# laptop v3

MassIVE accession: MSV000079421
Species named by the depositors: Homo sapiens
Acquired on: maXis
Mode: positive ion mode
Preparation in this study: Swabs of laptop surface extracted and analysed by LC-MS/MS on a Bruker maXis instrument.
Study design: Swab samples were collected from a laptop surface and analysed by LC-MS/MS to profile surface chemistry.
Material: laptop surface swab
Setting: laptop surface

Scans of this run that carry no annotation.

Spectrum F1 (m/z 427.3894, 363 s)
175.1089 / 5
324.3258 / 100
325.3284 / 36

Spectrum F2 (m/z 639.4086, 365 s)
105.0708 / 3
119.0898 / 3
124.9974 / 8
155.0649 / 5
156.0825 / 3
159.1189 / 3
183.1137 / 3
184.0728 / 34
199.0921 / 5
209.1062 / 3
215.0866 / 4
227.1267 / 3
239.1779 / 3
319.2187 / 3
363.2455 / 3
365.1353 / 15
365.2317 / 3
419.2359 / 3
553.2988 / 5
561.3984 / 5
607.3774 / 3
607.8810 / 4
618.4288 / 3
636.3568 / 3
636.4218 / 5
637.3945 / 5
637.4644 / 3
639.4074 / 100

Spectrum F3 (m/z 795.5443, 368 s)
131.0918 / 2
137.0925 / 1
177.1278 / 1
184.0754 / 1
209.0803 / 1
227.1380 / 1
235.1033 / 1
237.1108 / 1
241.1422 / 2
282.1742 / 1
292.2265 / 1
308.6838 / 1
331.2352 / 1
353.1750 / 2
449.3192 / 1
451.2541 / 1
463.3049 / 1
464.3031 / 1
498.2818 / 1
501.3329 / 1
504.2861 / 2
521.3497 / 2
533.3412 / 1
792.4651 / 1
793.4180 / 2
793.4841 / 2
793.5074 / 2
795.5450 / 100

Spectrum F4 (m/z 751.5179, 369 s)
119.0853 / 1
125.1523 / 1
135.0835 / 1
171.1037 / 1
184.0762 / 1
187.1091 / 1
227.1276 / 1
229.1430 / 1
293.2219 / 1
341.1376 / 1
359.1924 / 1
439.2351 / 1
445.2547 / 1
452.2948 / 1
497.3234 / 1
505.2965 / 1
509.3301 / 1
535.3315 / 1
561.8169 / 1
591.3475 / 1
608.4033 / 1
631.4303 / 1
733.4253 / 1
747.4318 / 1
747.4946 / 1
748.4717 / 1
749.4451 / 3
751.5177 / 100

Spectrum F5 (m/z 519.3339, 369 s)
107.0848 / 1
143.0869 / 2
159.1098 / 2
171.1017 / 3
175.1458 / 1
195.7706 / 1
205.1682 / 1
227.1313 / 2
245.1397 / 4
249.1447 / 2
267.1475 / 2
277.2109 / 1
278.1866 / 1
282.1542 / 1
295.1914 / 2
304.2037 / 1
311.2318 / 1
311.2632 / 2
315.2022 / 1
393.2202 / 2
417.2607 / 1
481.3566 / 2
503.3427 / 1
504.3565 / 1
515.3711 / 2
516.3732 / 4
517.3801 / 30
519.3312 / 100

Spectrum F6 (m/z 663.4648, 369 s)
104.1076 / 2
109.1026 / 2
123.0765 / 2
124.9980 / 5
130.0739 / 2
147.1207 / 2
163.1116 / 2
166.0918 / 1
171.0618 / 2
177.1251 / 2
184.0740 / 25
185.0819 / 2
189.1094 / 2
197.1307 / 2
215.1855 / 2
319.2307 / 2
365.1353 / 4
365.2241 / 3
403.2319 / 2
493.3279 / 2
503.3348 / 1
533.3655 / 2
546.3425 / 1
601.3704 / 1
629.3920 / 1
660.3987 / 2
661.4444 / 4
663.4663 / 100

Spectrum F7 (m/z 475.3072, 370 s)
123.0545 / 1
133.0909 / 2
143.8658 / 1
147.1182 / 1
165.0904 / 1
181.0851 / 1
189.1204 / 1
206.1236 / 1
207.1383 / 1
239.1777 / 1
241.1670 / 1
261.0820 / 1
319.2300 / 1
361.2291 / 1
371.4482 / 1
377.2102 / 1
390.0524 / 1
398.3196 / 1
409.3070 / 1
418.1135 / 1
429.3357 / 1
439.3372 / 1
456.2739 / 1
462.0220 / 1
472.2963 / 1
473.2882 / 4
473.3400 / 3
475.3061 / 100

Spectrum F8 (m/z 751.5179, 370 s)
104.0589 / 1
109.0982 / 2
119.0877 / 1
129.9946 / 1
133.1006 / 3
143.1100 / 1
145.1049 / 1
173.1304 / 1
181.0957 / 1
184.0692 / 2
185.0844 / 1
185.1360 / 1
227.1318 / 1
249.1217 / 1
253.1490 / 1
267.1103 / 1
301.2167 / 1
333.2120 / 1
441.2539 / 1
453.3029 / 1
517.2881 / 1
527.3333 / 1
639.3450 / 1
736.4230 / 1
748.4341 / 1
748.4750 / 1
749.4536 / 3
751.5176 / 100

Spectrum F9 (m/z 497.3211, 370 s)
109.1026 / 1
133.0857 / 1
171.0983 / 2
177.1239 / 1
199.1262 / 1
201.1702 / 1
203.1056 / 1
205.1349 / 1
217.1413 / 3
227.1267 / 2
243.1319 / 1
245.1432 / 1
272.0913 / 1
294.1470 / 1
358.2157 / 1
381.3203 / 1
401.3456 / 1
409.3768 / 1
453.3562 / 1
469.2982 / 1
478.3202 / 1
479.3485 / 2
494.2464 / 1
494.3473 / 1
494.8198 / 1
495.3347 / 3
495.4073 / 2
497.3197 / 100

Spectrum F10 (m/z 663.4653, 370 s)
125.0022 / 1
139.0483 / 1
160.1265 / 1
173.1273 / 1
174.1420 / 1
184.0734 / 12
209.0804 / 1
263.1190 / 1
267.1543 / 1
275.1922 / 1
279.1550 / 1
319.2266 / 1
320.2391 / 1
349.1730 / 1
361.2265 / 1
365.1319 / 4
365.1946 / 1
365.2290 / 1
475.3187 / 1
482.3918 / 1
483.3497 / 1
497.7805 / 1
505.3559 / 1
623.4009 / 1
660.3932 / 1
660.5238 / 1
661.4372 / 4
663.4656 / 100

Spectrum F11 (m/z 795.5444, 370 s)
82.9269 / 1
161.1321 / 1
187.0826 / 1
191.1065 / 1
207.1269 / 1
213.1357 / 1
227.1347 / 2
241.1145 / 1
277.1786 / 1
316.1669 / 1
339.1731 / 1
379.1760 / 1
387.2260 / 1
392.1958 / 1
401.2887 / 1
432.7433 / 1
435.2986 / 1
487.3456 / 1
497.3591 / 1
498.3154 / 1
501.3043 / 1
589.4343 / 1
597.3398 / 1
793.3586 / 1
793.4733 / 2
793.5231 / 1
793.9967 / 1
795.5439 / 100

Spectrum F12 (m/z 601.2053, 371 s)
106.0427 / 3
107.0828 / 2
149.0582 / 3
158.0348 / 2
163.0767 / 2
171.0341 / 3
172.0804 / 2
233.0781 / 34
234.0804 / 7
261.1065 / 3
287.0995 / 2
315.1920 / 2
319.2247 / 3
381.0943 / 24
382.0955 / 8
383.0883 / 3
421.1236 / 2
421.1555 / 2
464.0462 / 2
479.1696 / 15
480.1654 / 8
481.1669 / 2
564.8638 / 2
585.3694 / 2
598.3879 / 2
599.3569 / 4
599.4296 / 5
601.2050 / 100

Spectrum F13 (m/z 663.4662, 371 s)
124.9990 / 3
127.0348 / 1
135.1174 / 1
145.0657 / 1
147.1206 / 1
155.0988 / 1
184.0739 / 3
193.1292 / 1
228.1640 / 1
319.2128 / 1
349.1779 / 1
353.2240 / 1
365.1359 / 3
365.1878 / 1
365.2396 / 1
366.1477 / 1
367.2807 / 1
370.2345 / 1
435.2350 / 1
453.2633 / 1
475.3166 / 1
519.3294 / 1
520.3292 / 1
545.3364 / 1
566.2805 / 1
660.4256 / 1
661.4302 / 3
663.4648 / 100

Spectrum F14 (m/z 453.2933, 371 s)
72.9380 / 1
95.0881 / 2
102.0658 / 2
109.0992 / 1
120.0837 / 1
142.1205 / 1
149.1004 / 2
155.1009 / 1
165.1247 / 1
171.1374 / 1
193.1171 / 1
204.1642 / 1
209.0805 / 1
227.1080 / 1
238.2484 / 1
239.0748 / 1
257.1646 / 1
267.1524 / 1
278.1736 / 1
315.7182 / 1
401.2183 / 1
406.2768 / 1
423.2610 / 1
440.3676 / 1
450.2750 / 3
451.2711 / 2
451.3042 / 3
453.2931 / 100

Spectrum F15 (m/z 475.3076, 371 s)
95.0901 / 3
97.0646 / 1
111.0660 / 1
123.1186 / 3
133.1148 / 1
146.1070 / 1
149.1289 / 2
152.0676 / 2
163.1147 / 1
185.1079 / 2
213.1632 / 2
221.1688 / 2
227.0540 / 2
295.2088 / 1
299.2714 / 2
317.2132 / 2
320.2500 / 1
359.2177 / 2
367.7096 / 1
390.9997 / 1
419.3561 / 2
429.2817 / 2
450.7858 / 1
464.2647 / 1
472.3339 / 3
473.3459 / 19
473.8073 / 2
475.3066 / 100

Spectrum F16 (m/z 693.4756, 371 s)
60.0241 / 2
91.9842 / 2
95.0920 / 3
124.9975 / 3
151.9916 / 2
155.0715 / 3
169.0781 / 2
184.0743 / 24
185.0773 / 3
243.2065 / 2
313.2180 / 3
319.2172 / 3
333.2002 / 3
355.1551 / 3
382.3075 / 2
391.2475 / 4
392.2432 / 3
395.2625 / 3
511.3416 / 3
533.3255 / 3
577.3121 / 3
605.0095 / 2
677.4548 / 3
679.4195 / 2
689.4554 / 4
691.3902 / 5
691.4396 / 5
693.4761 / 100

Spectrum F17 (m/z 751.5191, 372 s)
166.8489 / 1
171.1026 / 1
172.0664 / 1
177.0962 / 1
191.0309 / 1
199.0915 / 1
235.1340 / 1
249.1443 / 1
297.1404 / 1
311.7065 / 1
344.1932 / 1
351.2087 / 1
369.2180 / 1
381.2184 / 1
393.1496 / 1
407.2487 / 1
451.2265 / 1
453.2962 / 1
457.2239 / 1
479.2542 / 1
507.3384 / 1
565.3687 / 1
657.3911 / 1
748.4268 / 2
748.4782 / 2
749.4322 / 2
749.4783 / 2
751.5186 / 100

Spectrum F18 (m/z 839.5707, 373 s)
125.0918 / 1
135.0799 / 1
147.0821 / 1
167.1109 / 1
184.0716 / 1
207.1420 / 1
227.1266 / 1
274.1486 / 1
339.2197 / 1
340.2442 / 1
365.2071 / 1
420.2470 / 1
481.2807 / 1
493.3018 / 1
509.2840 / 1
522.2631 / 1
531.3478 / 1
541.3483 / 1
547.3125 / 1
573.0150 / 1
702.4230 / 1
723.1223 / 1
835.5316 / 1
836.4170 / 1
836.9660 / 1
837.5222 / 1
837.5830 / 1
839.5703 / 100

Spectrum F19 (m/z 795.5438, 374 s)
117.0695 / 1
119.0831 / 1
393.2571 / 1
495.3125 / 1
719.3680 / 1
792.4603 / 1
793.4623 / 1
795.5443 / 100

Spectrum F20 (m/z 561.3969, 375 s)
105.0309 / 2
107.0849 / 3
121.1014 / 2
122.9907 / 3
152.1167 / 2
165.0904 / 2
165.1375 / 2
179.1052 / 2
193.1184 / 3
249.1459 / 2
261.1084 / 3
261.1508 / 2
267.1805 / 2
297.8970 / 2
317.2126 / 3
320.2393 / 2
330.2013 / 2
333.2383 / 2
343.1993 / 2
391.2608 / 2
405.2474 / 2
487.3714 / 2
501.8176 / 2
502.3346 / 2
547.9340 / 2
551.8603 / 2
559.3550 / 6
561.3975 / 100

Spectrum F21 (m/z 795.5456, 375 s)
93.0687 / 1
109.0996 / 1
121.1045 / 1
133.0965 / 1
137.0996 / 1
162.0726 / 1
180.1339 / 1
184.0713 / 1
190.0976 / 1
206.8981 / 1
236.2209 / 1
270.9905 / 1
290.1603 / 1
310.2058 / 1
364.1720 / 1
373.1807 / 1
437.3335 / 1
460.2587 / 1
537.3770 / 1
707.4893 / 1
791.4905 / 1
792.5772 / 1
793.2808 / 1
793.4526 / 1
793.4709 / 1
793.4938 / 2
793.5927 / 1
795.5456 / 100

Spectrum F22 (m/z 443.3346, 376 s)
95.0839 / 3
105.0635 / 3
107.0911 / 3
109.1019 / 3
110.0582 / 3
112.0932 / 3
125.1013 / 3
132.0890 / 3
137.0614 / 4
140.0373 / 3
142.0873 / 3
163.1503 / 3
183.0574 / 3
184.1352 / 3
186.1754 / 3
189.0900 / 3
220.0937 / 3
241.1424 / 3
262.1146 / 3
289.1861 / 3
293.2169 / 3
369.2897 / 3
380.7035 / 3
395.1591 / 3
406.1526 / 3
441.3262 / 5
441.3740 / 4
443.3341 / 100

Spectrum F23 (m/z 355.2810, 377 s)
110.0686 / 11
114.8426 / 9
116.9986 / 6
121.1036 / 10
123.0811 / 12
128.1400 / 7
137.1066 / 10
147.1111 / 8
157.1038 / 11
163.0081 / 9
174.0320 / 9
177.8725 / 8
181.1415 / 10
182.1089 / 9
195.1092 / 11
228.9427 / 7
241.1640 / 9
244.0911 / 9
249.1281 / 8
249.2223 / 8
269.9865 / 9
291.1299 / 7
295.2020 / 9
310.1533 / 13
322.1888 / 10
353.2016 / 7
353.2682 / 10
355.2838 / 100

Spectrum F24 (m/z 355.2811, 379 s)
94.0690 / 10
95.0746 / 8
107.1013 / 7
143.0965 / 8
147.0146 / 9
148.0242 / 8
148.0871 / 8
150.1317 / 12
155.1062 / 9
159.1166 / 8
166.0766 / 11
170.1114 / 8
171.1192 / 7
173.0993 / 8
173.1411 / 10
182.1223 / 10
193.1199 / 8
194.1271 / 9
196.1410 / 9
209.0173 / 8
221.0298 / 10
229.7829 / 7
235.0700 / 13
244.1159 / 8
286.8434 / 8
291.1637 / 8
303.1124 / 8
355.2815 / 100

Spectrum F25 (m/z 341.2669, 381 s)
49.9723 / 7
91.0671 / 8
105.0338 / 7
107.0869 / 6
132.0889 / 7
133.0826 / 9
135.0882 / 6
136.9901 / 9
143.9588 / 8
160.0862 / 8
160.1215 / 7
163.0714 / 12
177.1596 / 7
201.1154 / 8
205.1284 / 6
211.0980 / 9
213.0847 / 8
233.0711 / 8
235.0851 / 8
237.1936 / 7
259.9458 / 8
271.1605 / 7
280.2602 / 7
307.0824 / 8
311.9522 / 8
327.2195 / 7
336.7520 / 7
341.2653 / 100

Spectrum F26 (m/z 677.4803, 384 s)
105.0685 / 3
125.0045 / 4
165.0903 / 4
184.0717 / 6
225.1229 / 3
237.1235 / 3
264.1217 / 3
264.1501 / 3
317.1748 / 3
325.1979 / 13
351.2484 / 3
361.2464 / 3
367.2944 / 3
376.2467 / 20
377.2557 / 5
378.2681 / 3
463.3314 / 3
491.3276 / 3
493.3295 / 3
494.3254 / 3
503.3504 / 3
533.3146 / 3
621.2736 / 4
663.4268 / 3
664.4237 / 3
674.4315 / 4
675.4390 / 6
677.4808 / 100

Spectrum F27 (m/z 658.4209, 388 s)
123.1180 / 11
141.0889 / 12
167.1065 / 12
245.1352 / 11
266.1740 / 10
273.1817 / 9
303.2200 / 9
311.2570 / 19
313.1179 / 17
317.1841 / 10
321.2382 / 15
327.2113 / 9
343.2165 / 15
355.2809 / 11
365.1277 / 9
365.1835 / 9
369.1880 / 15
387.2433 / 13
454.3589 / 9
455.3712 / 12
471.3415 / 9
481.3580 / 9
543.1874 / 9
599.2551 / 16
655.3155 / 9
655.4275 / 26
656.4420 / 28
658.4186 / 100

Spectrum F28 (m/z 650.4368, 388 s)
106.0401 / 6
119.0931 / 7
125.0019 / 13
135.0791 / 10
145.1035 / 11
171.1271 / 7
184.0733 / 100
185.0792 / 8
195.8989 / 7
199.1324 / 6
209.0759 / 7
211.0551 / 10
211.0954 / 9
218.2049 / 7
233.1108 / 6
237.1522 / 7
321.2474 / 9
325.2624 / 7
328.2747 / 7
333.2438 / 7
365.1326 / 9
391.2030 / 7
477.3245 / 8
532.3582 / 10
647.4237 / 9
648.4332 / 6
648.4644 / 7
650.4291 / 10

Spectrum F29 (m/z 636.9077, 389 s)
135.0789 / 8
151.1101 / 8
167.1065 / 9
191.1544 / 8
264.2919 / 8
307.1667 / 8
309.2185 / 11
311.2617 / 10
313.2667 / 10
317.1650 / 17
321.2365 / 17
339.2515 / 14
351.2068 / 10
365.1360 / 9
375.2546 / 11
421.2787 / 8
455.3749 / 12
473.3689 / 8
580.8765 / 9
619.3973 / 9
633.3288 / 30
633.4337 / 22
634.3401 / 21
634.4301 / 43
634.8824 / 10
635.3412 / 14
635.4076 / 41
636.9062 / 100

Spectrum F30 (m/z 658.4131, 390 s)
109.1034 / 52
123.0430 / 39
131.0806 / 36
161.1282 / 36
167.1070 / 34
167.1391 / 31
171.1009 / 35
229.1426 / 36
279.2224 / 31
285.2154 / 36
312.2628 / 36
333.2395 / 33
343.2247 / 36
345.2401 / 55
369.1826 / 32
369.2335 / 34
425.3455 / 34
437.3437 / 43
453.3260 / 32
470.3186 / 33
473.3596 / 65
481.3530 / 35
576.4167 / 33
577.4405 / 31
655.4408 / 83
656.0705 / 37
656.4246 / 67
658.4115 / 100

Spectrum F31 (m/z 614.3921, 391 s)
121.1013 / 6
149.0565 / 4
179.1769 / 4
191.1079 / 6
222.0982 / 4
235.1278 / 4
237.1752 / 4
253.1838 / 4
307.1764 / 4
311.2789 / 5
325.2016 / 5
341.1745 / 4
343.2253 / 6
365.1346 / 5
365.1856 / 5
435.3474 / 5
482.5655 / 4
495.3300 / 7
497.3087 / 4
511.3548 / 4
525.3168 / 4
531.3867 / 5
532.3866 / 6
610.9027 / 4
611.3958 / 9
612.0730 / 6
612.3829 / 5
614.3917 / 100

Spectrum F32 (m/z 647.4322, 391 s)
109.1026 / 8
124.9982 / 5
125.0952 / 9
149.1308 / 8
178.1323 / 5
191.1002 / 7
213.1634 / 5
249.1499 / 7
299.2643 / 8
303.2092 / 9
325.1938 / 6
367.2329 / 5
379.1992 / 6
390.2370 / 5
393.2500 / 7
405.2294 / 5
408.2871 / 7
411.3345 / 5
439.3039 / 5
439.3604 / 6
531.3745 / 5
585.4077 / 7
614.4009 / 8
614.8921 / 13
644.4184 / 6
645.4063 / 14
645.4368 / 13
647.4337 / 100

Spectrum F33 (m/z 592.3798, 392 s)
112.0975 / 4
151.0768 / 4
165.1478 / 4
180.8555 / 4
254.0930 / 4
281.0901 / 4
318.1738 / 4
323.2142 / 3
325.1942 / 4
337.1884 / 3
339.2530 / 5
340.2903 / 3
346.1515 / 3
357.1968 / 4
418.3214 / 4
533.3650 / 4
545.2995 / 5
551.3342 / 18
552.3519 / 6
554.8777 / 5
573.4277 / 4
577.5227 / 4
589.3280 / 7
589.4003 / 14
590.3942 / 13
590.4260 / 11
590.8076 / 6
592.3796 / 100

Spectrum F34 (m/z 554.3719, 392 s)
86.1060 / 4
133.1172 / 4
160.0185 / 4
167.1034 / 4
171.1008 / 4
179.1691 / 4
189.1229 / 4
197.9667 / 4
206.1895 / 4
227.1358 / 5
233.2201 / 4
239.1428 / 4
279.2328 / 6
283.1567 / 7
307.1977 / 5
308.1445 / 5
313.2676 / 6
365.3212 / 4
384.2894 / 4
397.2532 / 4
413.8474 / 4
485.3069 / 4
485.8567 / 4
495.3280 / 6
551.3427 / 12
552.3537 / 9
552.8339 / 4
554.3708 / 100

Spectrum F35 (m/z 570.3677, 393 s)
95.0821 / 3
139.1118 / 4
151.1275 / 3
157.0914 / 3
205.1543 / 3
210.9596 / 3
254.1152 / 3
256.1926 / 3
313.6759 / 4
321.2344 / 7
371.1804 / 3
381.3053 / 3
412.3022 / 3
505.3386 / 3
509.3597 / 5
513.3449 / 3
523.6188 / 3
537.8337 / 4
551.3686 / 4
553.3845 / 5
567.3609 / 17
567.4302 / 4
567.4525 / 3
568.3521 / 5
568.3672 / 8
568.3841 / 7
568.8373 / 4
570.3674 / 100

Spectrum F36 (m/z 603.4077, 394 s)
98.9011 / 30
123.0966 / 31
131.0854 / 37
149.0956 / 47
159.0164 / 34
159.1142 / 33
209.0807 / 29
215.1042 / 31
223.1132 / 34
238.0737 / 29
245.2110 / 30
249.1074 / 60
278.1805 / 30
289.1790 / 29
306.2512 / 35
307.1925 / 72
311.1277 / 29
311.2592 / 46
359.2199 / 51
419.2678 / 33
441.2641 / 34
517.3762 / 29
533.3838 / 33
559.3260 / 51
570.3863 / 33
601.3297 / 35
601.3885 / 100
601.4069 / 61

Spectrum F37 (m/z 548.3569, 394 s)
107.0899 / 2
118.8406 / 2
141.1267 / 2
165.0973 / 2
223.1310 / 2
226.0844 / 2
233.1503 / 3
237.1082 / 2
243.2035 / 2
265.1417 / 3
285.2596 / 2
309.1759 / 2
311.2557 / 2
319.1053 / 2
321.2432 / 2
347.2883 / 3
361.2315 / 3
391.2974 / 3
398.2407 / 2
404.3554 / 2
405.2699 / 2
487.3465 / 2
500.3800 / 2
520.2887 / 2
545.3438 / 16
545.3882 / 6
546.3449 / 8
548.3538 / 100

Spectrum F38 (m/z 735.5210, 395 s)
109.0654 / 2
117.0696 / 2
171.1171 / 2
174.1028 / 2
184.0825 / 3
198.1346 / 2
227.1341 / 2
259.7409 / 2
265.1659 / 2
272.7119 / 2
273.1751 / 2
297.0987 / 2
331.1524 / 2
333.2328 / 2
334.1254 / 2
361.2030 / 2
389.2427 / 2
451.3055 / 2
517.3646 / 4
553.3958 / 3
575.4314 / 3
601.3976 / 2
677.5350 / 2
731.4777 / 3
731.8331 / 2
732.4493 / 4
733.4526 / 3
735.5217 / 100

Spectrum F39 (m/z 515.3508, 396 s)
101.0584 / 5
109.1027 / 7
133.0855 / 6
137.1415 / 5
168.0918 / 6
192.1539 / 6
195.0963 / 10
227.1320 / 5
269.1571 / 7
277.1531 / 5
319.2251 / 7
329.2259 / 6
329.2387 / 5
331.2211 / 7
368.2666 / 5
371.4599 / 5
397.2675 / 18
398.2715 / 9
399.2868 / 7
439.2806 / 6
440.3176 / 5
449.3136 / 7
455.3098 / 10
466.9637 / 5
505.7989 / 5
512.3525 / 11
512.8222 / 6
513.3517 / 100

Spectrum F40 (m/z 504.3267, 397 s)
131.0853 / 5
139.1140 / 3
161.1372 / 3
163.0690 / 3
163.1452 / 3
233.1127 / 6
251.1449 / 4
265.1301 / 3
273.1789 / 16
274.1832 / 5
275.1820 / 5
293.2151 / 4
299.2507 / 8
307.2463 / 4
337.6723 / 4
355.2487 / 4
373.2365 / 4
461.3557 / 4
465.2705 / 5
483.3408 / 4
501.3221 / 10
501.3317 / 8
501.3796 / 10
502.3201 / 16
502.3545 / 8
502.3772 / 7
502.4295 / 4
504.3277 / 100

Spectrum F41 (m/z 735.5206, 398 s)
135.0952 / 3
147.1199 / 5
161.0947 / 3
177.1262 / 4
213.1021 / 3
222.8873 / 3
227.1290 / 5
249.1143 / 4
337.1025 / 4
351.1398 / 3
389.2653 / 3
417.2234 / 4
433.2142 / 4
436.2003 / 3
437.2236 / 4
491.3327 / 3
549.3406 / 4
615.3997 / 4
623.4288 / 3
665.4724 / 4
700.8378 / 3
719.4464 / 4
731.4724 / 5
731.5110 / 5
732.4341 / 4
732.4816 / 6
733.4596 / 14
735.5233 / 100

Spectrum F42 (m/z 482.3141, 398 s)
95.0834 / 4
131.0896 / 2
145.0988 / 3
154.0184 / 2
157.0887 / 2
159.1192 / 2
163.1147 / 2
165.1272 / 3
173.1331 / 3
176.1527 / 2
180.1899 / 2
187.1492 / 6
189.1599 / 2
210.1192 / 2
229.1935 / 2
269.2253 / 2
346.1365 / 2
405.3074 / 4
425.3295 / 3
443.3395 / 3
449.3502 / 2
467.3553 / 5
479.2963 / 9
479.3455 / 9
480.3054 / 4
480.3533 / 7
480.4059 / 3
482.3145 / 100

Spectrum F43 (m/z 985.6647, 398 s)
121.1008 / 6
184.0752 / 9
210.0852 / 6
225.1140 / 7
317.1260 / 5
333.1963 / 6
343.2211 / 6
351.2161 / 6
375.2484 / 6
393.2903 / 8
405.2233 / 6
429.2715 / 6
461.2177 / 7
471.3527 / 6
473.3206 / 6
499.3964 / 7
509.3766 / 6
543.3371 / 6
563.3618 / 6
659.3606 / 6
981.5855 / 8
982.6083 / 6
982.6659 / 7
983.5496 / 8
983.6069 / 6
983.6737 / 6
983.6940 / 7
985.6620 / 100

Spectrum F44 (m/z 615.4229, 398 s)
123.0429 / 10
141.0935 / 11
149.0955 / 10
159.1241 / 12
168.1176 / 11
185.1268 / 10
207.1699 / 10
208.1069 / 10
226.1261 / 10
232.2098 / 10
245.0863 / 11
276.9809 / 10
279.2160 / 10
303.1886 / 14
317.1732 / 18
319.1886 / 14
321.2008 / 15
333.1982 / 13
336.1721 / 11
345.1971 / 15
347.2223 / 12
505.3561 / 10
545.3488 / 14
546.7242 / 10
602.3467 / 10
612.3936 / 12
613.4095 / 38
615.4205 / 100

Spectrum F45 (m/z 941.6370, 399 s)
132.0294 / 3
315.1563 / 3
321.2361 / 3
356.2836 / 3
427.2121 / 4
428.2098 / 3
433.2996 / 3
467.2711 / 3
493.2476 / 3
495.3520 / 4
497.3130 / 4
499.3726 / 3
501.3092 / 3
531.3628 / 3
536.3719 / 3
551.2758 / 3
563.3688 / 3
585.3406 / 3
613.4012 / 3
615.3875 / 3
617.4223 / 3
663.4016 / 3
694.3350 / 3
739.4693 / 4
921.6248 / 3
939.5687 / 4
939.6382 / 4
941.6370 / 100

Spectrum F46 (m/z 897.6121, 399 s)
121.0969 / 2
121.1209 / 2
147.0786 / 2
157.0975 / 1
165.0606 / 1
175.1037 / 1
191.1049 / 2
201.1322 / 2
223.0950 / 2
237.2639 / 2
290.1837 / 1
307.1693 / 1
317.1824 / 2
347.1608 / 1
355.2906 / 2
369.2285 / 1
394.2250 / 1
427.2151 / 2
463.2654 / 1
505.3174 / 2
577.3739 / 2
588.1602 / 1
595.3596 / 2
804.4459 / 2
893.5872 / 1
894.5474 / 2
895.5613 / 2
897.6104 / 100

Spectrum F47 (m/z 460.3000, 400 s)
106.0705 / 2
107.0898 / 4
109.0651 / 2
109.0998 / 2
119.0830 / 2
147.1301 / 2
150.0924 / 2
159.0761 / 2
159.9401 / 2
162.0621 / 2
168.1505 / 2
181.0474 / 2
193.0836 / 2
209.0571 / 2
211.1976 / 2
218.0975 / 2
231.1189 / 2
261.2744 / 2
285.1916 / 3
285.2427 / 3
317.2088 / 2
413.0093 / 2
414.1052 / 2
441.3241 / 2
449.3083 / 2
457.3476 / 4
458.3376 / 2
460.3007 / 100

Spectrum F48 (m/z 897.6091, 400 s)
97.0630 / 2
107.0836 / 2
147.1228 / 2
151.1116 / 3
153.0940 / 2
177.1646 / 2
184.0849 / 3
265.1360 / 3
327.1542 / 3
333.2112 / 3
345.1715 / 2
363.2610 / 2
367.2093 / 3
375.1667 / 2
417.2466 / 2
427.2117 / 2
515.3071 / 3
551.3251 / 2
611.3124 / 2
710.8849 / 2
736.4865 / 2
893.5588 / 2
893.6359 / 3
894.5262 / 3
894.6050 / 4
895.5596 / 4
895.5957 / 3
897.6085 / 100

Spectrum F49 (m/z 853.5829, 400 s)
147.1139 / 1
152.1188 / 1
155.0836 / 1
199.0966 / 1
226.0060 / 1
226.9482 / 1
239.0928 / 1
280.1666 / 1
311.2707 / 1
319.2466 / 1
320.2422 / 1
355.2820 / 2
379.2025 / 1
397.2244 / 1
421.2998 / 1
427.2122 / 1
481.2595 / 1
509.3549 / 1
521.7579 / 1
663.4301 / 1
754.5068 / 1
849.5213 / 1
850.5293 / 2
851.4280 / 1
851.4963 / 1
851.5627 / 2
851.6516 / 1
853.5848 / 100

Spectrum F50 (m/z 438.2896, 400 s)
78.8882 / 3
79.1109 / 3
105.0653 / 3
109.1046 / 3
111.1161 / 4
121.0989 / 4
130.0761 / 3
133.1041 / 5
137.1416 / 3
149.1365 / 3
161.9887 / 3
173.1329 / 3
191.1074 / 4
191.1734 / 4
219.1207 / 3
238.9513 / 3
245.0764 / 3
245.1854 / 3
275.2786 / 3
291.2649 / 3
371.3211 / 3
376.3038 / 3
377.2302 / 3
399.3754 / 3
435.3108 / 4
436.2952 / 3
436.3674 / 4
438.2881 / 100

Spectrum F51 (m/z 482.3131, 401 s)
109.0983 / 11
121.1011 / 12
136.1278 / 14
145.1078 / 11
149.0976 / 16
151.0831 / 12
165.1550 / 12
165.1729 / 12
170.1888 / 11
195.1810 / 12
197.0835 / 11
219.0559 / 13
221.1506 / 13
265.1684 / 12
272.8655 / 12
285.2388 / 15
311.1549 / 12
317.1962 / 12
329.0633 / 13
340.2906 / 12
367.3131 / 13
421.2007 / 13
438.2951 / 13
463.3338 / 13
479.3268 / 41
480.3058 / 17
480.3530 / 30
482.3133 / 100
